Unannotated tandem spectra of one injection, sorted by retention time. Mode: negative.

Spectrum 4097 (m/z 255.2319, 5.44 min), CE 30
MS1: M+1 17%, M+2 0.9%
• 255.2318 — 999
• 255.3031 — 7
• 255.1616 — 5

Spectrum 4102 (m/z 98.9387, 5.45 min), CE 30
• 98.9388 — 999
• 55.0188 — 7

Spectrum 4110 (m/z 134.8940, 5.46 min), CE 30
• 134.8941 — 999
• 99.9255 — 9

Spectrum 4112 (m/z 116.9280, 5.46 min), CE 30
• 116.9280 — 999
• 99.9254 — 35
• 73.0293 — 23

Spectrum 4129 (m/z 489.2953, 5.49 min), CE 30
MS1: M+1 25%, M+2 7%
• 283.1093 — 999
• 61.9881 — 407
• 284.1128 — 76

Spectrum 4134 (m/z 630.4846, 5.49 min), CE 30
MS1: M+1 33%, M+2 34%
• 96.9597 — 999
• 586.2961 — 329
• 630.4829 — 318
• 544.2856 — 288
• 543.2838 — 190
• 585.2932 — 146
• 594.5000 — 139
• 595.4932 — 112
• 587.2938 — 88
• 279.2319 — 88
• 545.2875 — 80
• 277.2163 — 79
• 519.2248 — 65
• 593.4769 — 59

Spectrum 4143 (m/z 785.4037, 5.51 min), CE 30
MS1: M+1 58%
• 785.4025 — 999
• 193.9070 — 135
• 99.9254 — 122
• 194.9149 — 108
• 164.9043 — 105
• 167.0108 — 78
• 506.1717 — 57
• 110.9849 — 51
• 255.2323 — 50
• 116.9282 — 45
• 279.2317 — 42
• 427.1335 — 41
• 507.1783 — 31
• 767.3915 — 30

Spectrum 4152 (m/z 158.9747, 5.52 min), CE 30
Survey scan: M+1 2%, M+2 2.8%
• 100.9332 — 999
• 101.9333 — 59

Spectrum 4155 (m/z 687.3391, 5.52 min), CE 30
• 255.2319 — 999
• 281.2469 — 886
• 279.2318 — 800
• 280.2351 — 780
• 96.9597 — 362
• 256.2353 — 286
• 655.3129 — 238
• 687.3416 — 154
• 282.2508 — 136
• 110.9849 — 126
• 167.0108 — 93
• 517.2087 — 82
• 283.2626 — 68
• 450.2683 — 60

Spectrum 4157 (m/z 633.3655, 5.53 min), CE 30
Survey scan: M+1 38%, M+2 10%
• 633.3649 — 999
• 96.9597 — 511
• 495.2251 — 121

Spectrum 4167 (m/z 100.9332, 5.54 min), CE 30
• 100.9332 — 999
• 99.9255 — 27

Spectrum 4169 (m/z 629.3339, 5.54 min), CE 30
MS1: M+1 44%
• 629.3344 — 999
• 96.9597 — 282
• 543.2822 — 74
• 585.2928 — 64
• 69.9274 — 48
• 517.2087 — 30
• 277.2165 — 28
• 586.2963 — 13

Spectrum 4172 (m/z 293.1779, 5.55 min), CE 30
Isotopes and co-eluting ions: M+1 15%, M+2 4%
• 293.1778 — 999
• 96.9597 — 205

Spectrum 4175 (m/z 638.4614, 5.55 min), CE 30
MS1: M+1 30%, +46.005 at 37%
• 96.9599 — 999
• 100.9333 — 378
• 583.4731 — 176
• 293.1786 — 168
• 255.2324 — 158
• 269.1332 — 156
• 79.9573 — 146
• 294.1834 — 132
• 277.2177 — 130
• 385.1622 — 127
• 117.0948 — 114
• 344.9785 — 111

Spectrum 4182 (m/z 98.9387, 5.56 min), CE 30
• 98.9388 — 999
• 97.9310 — 28
• 99.0086 — 16

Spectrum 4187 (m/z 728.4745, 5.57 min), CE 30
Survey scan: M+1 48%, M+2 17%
• 100.9332 — 999
• 158.9748 — 655
• 101.9333 — 52

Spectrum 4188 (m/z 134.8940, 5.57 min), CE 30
• 134.8941 — 999
• 99.9254 — 8

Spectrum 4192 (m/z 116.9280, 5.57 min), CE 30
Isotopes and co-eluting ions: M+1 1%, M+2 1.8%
• 116.9280 — 999
• 99.9254 — 36
• 73.0292 — 17

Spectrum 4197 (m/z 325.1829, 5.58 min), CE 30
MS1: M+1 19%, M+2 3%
• 325.1828 — 999
• 183.0113 — 22

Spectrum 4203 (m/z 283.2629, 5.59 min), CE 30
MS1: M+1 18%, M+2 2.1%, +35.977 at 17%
• 283.2630 — 999
• 80.9649 — 53

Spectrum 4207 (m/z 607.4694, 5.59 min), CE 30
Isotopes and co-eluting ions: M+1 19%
• 568.4922 — 999
• 569.4958 — 895
• 570.4987 — 372
• 271.2257 — 180
• 607.4675 — 147
• 96.9597 — 140
• 314.2686 — 132
• 225.2215 — 108
• 571.5018 — 91
• 326.2685 — 85
• 272.2294 — 71
• 253.2155 — 59
• 315.2723 — 54
• 265.2158 — 43

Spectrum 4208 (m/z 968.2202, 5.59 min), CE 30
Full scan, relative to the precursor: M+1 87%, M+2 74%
• 285.0393 — 999
• 402.2993 — 672
• 164.0709 — 470
• 279.2323 — 405
• 293.1776 — 292
• 277.2163 — 148
• 255.2327 — 147
• 401.2792 — 128
• 400.2847 — 119
• 401.2025 — 93
• 147.0453 — 84
• 325.1823 — 79
• 165.0749 — 76
• 949.1573 — 67

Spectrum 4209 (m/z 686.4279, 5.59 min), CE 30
• 279.2317 — 999
• 255.2319 — 506
• 280.2350 — 315
• 281.2471 — 254
• 116.9281 — 204
• 256.2353 — 104
• 96.9597 — 88
• 449.2659 — 66
• 110.9848 — 58
• 655.3113 — 56
• 167.0107 — 55
• 423.2503 — 45

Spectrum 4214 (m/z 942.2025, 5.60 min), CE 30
• 293.1769 — 999
• 116.9278 — 858
• 325.1852 — 839
• 255.2325 — 826
• 165.0417 — 678
• 762.9327 — 637

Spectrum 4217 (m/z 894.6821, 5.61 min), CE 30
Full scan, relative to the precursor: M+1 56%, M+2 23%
• 325.1826 — 999
• 851.4027 — 191
• 113.0240 — 175
• 326.1860 — 88

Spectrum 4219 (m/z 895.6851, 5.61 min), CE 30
• 325.1827 — 999
• 113.0240 — 400
• 851.4031 — 287
• 326.1862 — 281
• 852.4070 — 115

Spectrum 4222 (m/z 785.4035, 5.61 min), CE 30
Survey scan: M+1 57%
• 785.4029 — 999
• 193.9069 — 123
• 99.9254 — 107
• 164.9044 — 94
• 194.9149 — 91
• 167.0108 — 68
• 506.1724 — 46
• 427.1336 — 36
• 255.2321 — 35
• 110.9850 — 35
• 116.9282 — 31
• 279.2315 — 30
• 767.3940 — 29
• 250.9412 — 27

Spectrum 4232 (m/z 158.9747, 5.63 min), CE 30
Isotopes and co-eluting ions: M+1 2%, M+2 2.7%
• 100.9332 — 999
• 101.9334 — 58

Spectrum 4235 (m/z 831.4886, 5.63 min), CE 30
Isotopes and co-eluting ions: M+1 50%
• 831.4902 — 999
• 225.0065 — 124
• 293.1777 — 55
• 164.9856 — 34
• 575.2505 — 29
• 94.9805 — 24
• 537.2712 — 19
• 152.9848 — 15
• 148.9907 — 14
• 206.9962 — 12
• 255.2323 — 12
• 294.1811 — 11
• 96.9599 — 9
• 226.0103 — 8

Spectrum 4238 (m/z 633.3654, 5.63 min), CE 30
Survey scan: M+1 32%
• 633.3655 — 999
• 96.9597 — 522
• 495.2252 — 122

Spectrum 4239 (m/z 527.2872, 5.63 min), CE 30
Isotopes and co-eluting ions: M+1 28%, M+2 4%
• 527.2872 — 999
• 96.9597 — 37
• 100.9334 — 7

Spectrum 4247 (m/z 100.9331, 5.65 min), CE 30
• 100.9332 — 999
• 99.9254 — 25

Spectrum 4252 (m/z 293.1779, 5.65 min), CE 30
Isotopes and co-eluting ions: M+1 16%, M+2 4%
• 293.1777 — 999
• 96.9597 — 217

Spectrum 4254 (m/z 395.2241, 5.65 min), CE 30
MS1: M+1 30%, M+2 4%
• 100.9332 — 999
• 101.9333 — 55

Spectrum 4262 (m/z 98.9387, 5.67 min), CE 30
• 98.9388 — 999
• 97.9310 — 24
• 99.0084 — 14

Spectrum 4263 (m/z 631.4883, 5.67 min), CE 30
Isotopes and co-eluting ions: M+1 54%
• 96.9597 — 999
• 98.9557 — 150
• 519.2206 — 80

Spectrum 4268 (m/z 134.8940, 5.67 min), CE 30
• 134.8941 — 999
• 99.9254 — 6

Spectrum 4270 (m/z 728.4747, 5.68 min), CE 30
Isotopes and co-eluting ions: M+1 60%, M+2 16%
• 100.9332 — 999
• 158.9748 — 622
• 325.1826 — 163
• 279.2318 — 91
• 96.9599 — 55
• 101.9334 — 54

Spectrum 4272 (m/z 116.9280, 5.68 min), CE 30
• 116.9280 — 999
• 99.9254 — 35
• 73.0292 — 14

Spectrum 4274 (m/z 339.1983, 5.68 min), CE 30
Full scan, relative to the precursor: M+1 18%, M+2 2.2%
• 339.1985 — 999
• 183.0114 — 23

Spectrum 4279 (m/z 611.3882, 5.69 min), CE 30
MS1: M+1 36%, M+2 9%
• 96.9597 — 999
• 225.0068 — 380
• 98.9558 — 288
• 277.2160 — 254
• 67.9208 — 224
• 80.9649 — 219
• 67.9286 — 170
• 278.2195 — 153
• 100.9335 — 150
• 525.2704 — 146
• 567.2812 — 130
• 164.9857 — 129
• 279.2299 — 129
• 325.1830 — 125

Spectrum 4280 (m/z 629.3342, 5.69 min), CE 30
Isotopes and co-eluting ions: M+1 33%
• 629.3336 — 999
• 96.9597 — 718
• 69.9273 — 47
• 70.0388 — 46
• 517.2086 — 43
• 277.2163 — 37
• 518.2114 — 32

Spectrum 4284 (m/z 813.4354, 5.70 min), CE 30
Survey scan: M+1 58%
• 813.4402 — 999
• 193.9070 — 118
• 99.9254 — 109
• 164.9044 — 90
• 194.9150 — 82
• 167.0109 — 61
• 225.0066 — 44
• 110.9849 — 43
• 283.2632 — 41
• 427.1326 — 41
• 100.9330 — 40
• 534.2038 — 35
• 795.4216 — 30
• 535.2039 — 27

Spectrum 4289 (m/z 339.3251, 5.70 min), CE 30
• 339.3247 — 999
• 183.0114 — 56

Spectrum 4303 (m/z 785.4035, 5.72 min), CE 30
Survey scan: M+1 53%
• 785.4029 — 999
• 193.9070 — 127
• 99.9254 — 115
• 164.9044 — 99
• 194.9149 — 91
• 167.0108 — 68
• 506.1723 — 45
• 255.2319 — 43
• 110.9849 — 41
• 427.1325 — 36
• 767.3931 — 31
• 279.2317 — 30
• 250.9410 — 27
• 403.1323 — 26

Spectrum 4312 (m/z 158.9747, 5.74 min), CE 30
• 100.9332 — 999
• 101.9334 — 57

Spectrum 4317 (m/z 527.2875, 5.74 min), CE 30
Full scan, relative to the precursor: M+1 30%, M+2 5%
• 527.2870 — 999
• 96.9597 — 39

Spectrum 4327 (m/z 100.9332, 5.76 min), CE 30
• 100.9332 — 999
• 99.9255 — 26

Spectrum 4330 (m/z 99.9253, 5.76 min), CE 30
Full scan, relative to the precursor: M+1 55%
• 99.9256 — 999
• 83.9306 — 69
• 97.9306 — 24

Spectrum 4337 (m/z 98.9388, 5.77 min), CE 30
• 98.9388 — 999
• 97.9310 — 28
• 99.0086 — 12

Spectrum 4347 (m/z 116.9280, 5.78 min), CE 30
• 116.9281 — 999
• 99.9254 — 37
• 73.0293 — 20

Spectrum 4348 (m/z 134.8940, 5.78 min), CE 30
• 134.8941 — 999
• 99.9252 — 7

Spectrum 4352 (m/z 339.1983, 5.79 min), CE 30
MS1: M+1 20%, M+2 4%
• 339.1984 — 999
• 183.0114 — 22

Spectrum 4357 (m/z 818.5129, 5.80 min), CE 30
• 818.5085 — 999
• 225.0065 — 304
• 91.0603 — 105
• 164.9856 — 92
• 563.2859 — 66
• 94.9805 — 56
• 537.2723 — 43
• 90.9476 — 40
• 152.9841 — 38
• 227.0028 — 35
• 226.0095 — 33
• 148.9907 — 31
• 255.2323 — 27
• 206.9962 — 25

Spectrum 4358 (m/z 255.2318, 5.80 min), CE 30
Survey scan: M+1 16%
• 255.2319 — 999
• 255.0888 — 15
• 255.3025 — 6
• 255.2862 — 6

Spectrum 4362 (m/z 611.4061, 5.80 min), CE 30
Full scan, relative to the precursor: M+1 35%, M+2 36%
• 552.4968 — 999
• 298.2759 — 314
• 225.0081 — 313
• 310.2750 — 278
• 525.2715 — 244
• 265.2177 — 192
• 255.2324 — 189
• 67.9285 — 178
• 100.9333 — 164
• 567.2795 — 164
• 80.9652 — 160
• 296.2604 — 142
• 96.9599 — 138
• 575.4650 — 121

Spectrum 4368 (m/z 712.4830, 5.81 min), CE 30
• 279.2317 — 999
• 283.2629 — 414
• 277.2162 — 287
• 281.2473 — 260
• 100.9332 — 249
• 158.9748 — 148
• 278.2197 — 87
• 110.9848 — 64
• 280.2350 — 62
• 282.2508 — 53
• 451.2810 — 51
• 167.0108 — 42

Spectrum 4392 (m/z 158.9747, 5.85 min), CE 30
• 100.9333 — 999
• 101.9334 — 57

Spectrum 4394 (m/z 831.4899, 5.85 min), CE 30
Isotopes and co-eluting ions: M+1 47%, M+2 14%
• 831.4894 — 999
• 225.0065 — 124
• 164.9856 — 36
• 575.2507 — 30
• 255.2318 — 22
• 94.9805 — 21
• 537.2714 — 21
• 152.9852 — 14
• 148.9905 — 12
• 206.9960 — 10
• 125.0239 — 7
• 134.9752 — 6
• 277.2163 — 6
• 226.0098 — 5

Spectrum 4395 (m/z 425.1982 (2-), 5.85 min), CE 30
• 439.3196 — 999
• 113.0240 — 434
• 440.3233 — 280
• 425.1977 — 229
• 89.0241 — 114
• 367.0867 — 94
• 115.0033 — 93
• 437.3036 — 90
• 157.0135 — 70
• 657.3593 — 55

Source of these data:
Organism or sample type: Medicago sativa (alfalfa silage)
MS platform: Thermo Orbitrap Exploris 120
Sample: material: alfalfa silage; method: negative mode; treatment: Lactiplantibacillus plantarum BX62 inoculation; chromatography: Reversed phase; Phenomenex Kinetex HILIC (50 x 2.1 mm, 2.6 μm); sample source: BX62 Silage
Project: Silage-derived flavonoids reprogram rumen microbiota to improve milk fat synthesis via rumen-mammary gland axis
